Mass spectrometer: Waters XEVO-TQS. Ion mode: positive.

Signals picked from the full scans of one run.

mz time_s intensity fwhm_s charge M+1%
832.754 187 4.1e7 35 - -
758.763 187 4.1e7 20 - -
832.178 187 4.0e7 22 - -
831.666 187 3.8e7 35 - -
759.915 187 3.8e7 25 - -
685.923 187 3.8e7 16 - -
832.242 187 3.7e7 57 - -
832.946 187 3.7e7 24 - -
832.882 187 3.7e7 19 - -
759.723 187 3.7e7 33 - -
685.283 187 3.7e7 16 - -
832.562 187 3.6e7 51 - -
686.115 187 3.6e7 16 - -
832.690 187 3.6e7 58 - -
686.179 187 3.5e7 16 - -
833.074 187 3.4e7 53 - -
759.275 187 3.4e7 35 - -
833.778 187 3.4e7 24 - -
759.531 187 3.3e7 36 - -
833.394 187 3.2e7 32 - -
610.777 187 3.1e7 15 - -
833.714 187 3.1e7 21 - -
760.235 187 3.1e7 36 - -
831.474 187 3.0e7 28 - -
833.906 187 3.0e7 37 - -
833.586 187 3.0e7 51 - -
834.098 187 2.8e7 16 - -
760.491 187 2.7e7 21 - -
834.162 187 2.6e7 55 - -
683.938 188 6.9e7 16 - -
684.002 188 6.9e7 16 - -
683.874 188 6.9e7 16 - -
684.066 188 6.8e7 16 - -
684.130 188 6.6e7 16 - -
684.195 188 5.9e7 16 - -
683.618 188 5.8e7 16 - -
683.554 188 5.7e7 16 - -
684.835 188 5.0e7 16 - -
683.490 188 4.9e7 16 - -
684.706 188 4.8e7 16 - -
685.027 188 4.7e7 16 - -
831.730 188 4.4e7 34 - -
758.571 188 4.2e7 36 - -
758.635 188 4.1e7 46 - -
759.147 188 4.1e7 18 - -
759.211 188 4.0e7 48 - -
685.219 188 4.0e7 16 - -
683.426 188 4.0e7 16 - -
685.859 188 3.8e7 15 - -
685.347 188 3.7e7 16 - -
610.329 188 3.3e7 15 - -
610.393 188 3.1e7 15 - -
610.969 188 2.9e7 16 - -
611.033 188 2.9e7 16 - -
610.905 188 2.9e7 15 - -
610.457 188 2.8e7 17 - -
610.649 188 2.7e7 15 - -
610.521 188 2.7e7 15 - -
612.121 188 2.6e7 14 - -
611.993 188 2.6e7 14 - -
611.801 188 2.5e7 14 - -
611.865 188 2.4e7 17 - -
611.545 188 2.2e7 16 - -
611.289 188 2.2e7 16 - -
458.367 189 1.3e8 393 - -
683.746 189 6.7e7 16 - -
684.322 189 5.4e7 16 - -
610.009 189 4.6e7 15 - -
684.579 189 4.6e7 17 - -
610.137 189 4.5e7 14 - -
685.155 189 4.4e7 16 - -
609.817 189 4.3e7 17 - -
609.625 189 4.0e7 17 - -
685.667 189 3.8e7 16 - -
757.483 189 3.7e7 53 - -
685.475 189 3.7e7 16 - -
832.626 189 3.6e7 55 - -
685.795 189 3.6e7 16 - -
685.539 189 3.6e7 16 - -
685.411 189 3.4e7 16 - -
610.841 189 3.0e7 15 - -
686.243 189 3.0e7 16 - -
610.585 189 3.0e7 15 - -
611.097 189 2.8e7 17 - -
683.362 189 2.4e7 15 - -
612.057 189 2.4e7 19 - -
609.433 189 2.4e7 16 - -
611.225 189 2.4e7 15 - -
760.427 189 2.3e7 61 - -
611.609 189 2.3e7 15 - -
609.881 191 4.5e7 16 - -
609.689 191 4.4e7 15 - -
609.753 191 4.3e7 15 - -
759.979 191 4.0e7 52 - -
759.083 191 4.0e7 55 - -
685.987 191 3.8e7 16 - -
686.051 191 3.7e7 16 - -
759.787 191 3.7e7 26 - -
685.603 191 3.6e7 16 - -
610.201 191 3.6e7 17 - -
609.561 191 3.6e7 15 - -
609.497 191 3.5e7 14 - -
686.307 191 2.7e7 16 - -
610.713 191 2.6e7 15 - -
611.929 191 2.5e7 15 - -
686.435 191 2.5e7 18 - -
611.353 191 2.2e7 15 - -
612.185 191 2.2e7 14 - -
611.737 191 2.2e7 16 - -
458.175 192 1.3e8 392 - -
610.073 192 4.5e7 15 - -
610.265 192 3.5e7 17 - -
611.161 192 2.6e7 16 - -
178.870 198 6.2e7 5 - -
179.062 198 6.1e7 5 - -
179.190 198 6.0e7 7 - -
178.998 198 5.7e7 8 - -
178.934 198 5.7e7 6 - -
178.806 198 5.7e7 5 - -
179.126 198 5.7e7 7 - -
178.742 198 5.3e7 4 - -
178.678 198 5.0e7 5 - -
179.254 198 4.9e7 6 - -
178.614 198 3.5e7 60 - -
179.318 198 3.4e7 57 - -
139.753 217 4.7e7 79 - -
140.201 218 4.4e7 70 - -
139.881 219 5.4e7 72 - -
140.009 219 5.2e7 74 - -
140.073 219 5.1e7 72 - -
139.561 219 3.5e7 68 - -
140.329 219 2.4e7 69 - -
181.047 220 3.7e7 256 - -
180.599 220 2.7e7 241 - -
180.919 222 3.5e7 262 - -
181.239 222 3.2e7 297 - -
180.855 223 3.6e7 256 - -
181.111 223 3.4e7 242 - -
180.663 223 3.0e7 240 - -
139.689 224 4.5e7 77 - -
140.265 225 3.7e7 72 - -
139.625 229 4.0e7 84 - -
181.175 229 3.5e7 257 - -
180.983 231 3.6e7 258 - -
268.818 241 2.4e7 14 - -
269.074 242 2.3e7 14 - -
268.882 242 2.3e7 14 - -
268.562 242 2.2e7 30 - -
268.626 243 2.4e7 20 - -
269.010 243 2.3e7 18 - -
268.946 243 2.2e7 16 - -
269.138 243 2.2e7 14 - -
268.306 292 2.2e7 319 - -
267.922 366 4.4e7 240 - -
269.906 419 3.5e7 237 - -
268.242 419 3.2e7 298 - -
269.650 420 3.1e7 240 - -
267.730 429 3.8e7 240 - -
180.791 434 3.2e7 257 - -
139.817 435 4.9e7 184 - -
140.137 435 4.6e7 184 - -
269.586 435 2.9e7 239 - -
139.945 436 5.2e7 142 - -
269.522 436 2.8e7 235 - -
180.727 437 3.1e7 241 - -
268.050 438 4.5e7 254 - -
267.858 438 4.5e7 239 - -
267.794 438 4.3e7 241 - -
267.986 438 4.2e7 253 - -
268.114 438 4.1e7 254 - -
268.178 438 4.0e7 248 - -
269.842 438 3.8e7 235 - -
267.666 438 3.6e7 235 - -
270.034 438 3.4e7 235 - -
269.778 438 3.4e7 235 - -
269.970 438 3.4e7 238 - -
269.714 438 3.3e7 234 - -
270.098 438 3.3e7 233 - -
270.162 438 3.0e7 232 - -
267.538 438 3.0e7 238 - -
267.474 438 2.7e7 232 - -
270.226 438 2.5e7 232 - -
269.458 438 2.3e7 239 - -
267.602 439 3.1e7 239 - -
181.303 439 2.5e7 186 - -
178.742 449 3.4e7 14 - -
178.550 450 2.3e7 11 - -
252.813 455 2.2e7 142 - -
250.893 469 2.3e7 102 - -
250.829 469 2.2e7 124 - -
179.190 471 3.3e7 52 - -
179.254 471 3.0e7 49 - -
250.765 474 2.2e7 130 - -
251.021 475 2.2e7 143 - -
178.998 485 3.6e7 49 - -
267.602 547 2.3e7 40 - -
683.426 555 6.1e7 20 - -
687.203 555 2.8e7 15 - -
270.098 555 2.7e7 32 - -
269.778 555 2.5e7 40 - -
